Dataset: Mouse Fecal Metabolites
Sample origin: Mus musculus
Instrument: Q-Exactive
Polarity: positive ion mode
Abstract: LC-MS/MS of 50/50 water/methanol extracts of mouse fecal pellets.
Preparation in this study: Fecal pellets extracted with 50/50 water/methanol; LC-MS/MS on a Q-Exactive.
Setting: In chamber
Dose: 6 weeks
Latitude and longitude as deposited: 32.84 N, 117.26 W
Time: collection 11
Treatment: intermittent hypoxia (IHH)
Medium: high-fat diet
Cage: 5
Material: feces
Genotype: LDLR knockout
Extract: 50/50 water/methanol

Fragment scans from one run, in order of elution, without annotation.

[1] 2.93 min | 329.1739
86.0965   0.07
145.1014   0.11
147.1170   0.07
159.1169   0.11
209.1328   0.10
267.1741   0.09
311.2050   0.12
313.1793   0.10
314.1502   0.07
329.1750   1.00

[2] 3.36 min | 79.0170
56.9652   1.00
63.9986   0.05
67.5102   0.20
72.9378   0.04
76.5153   0.25
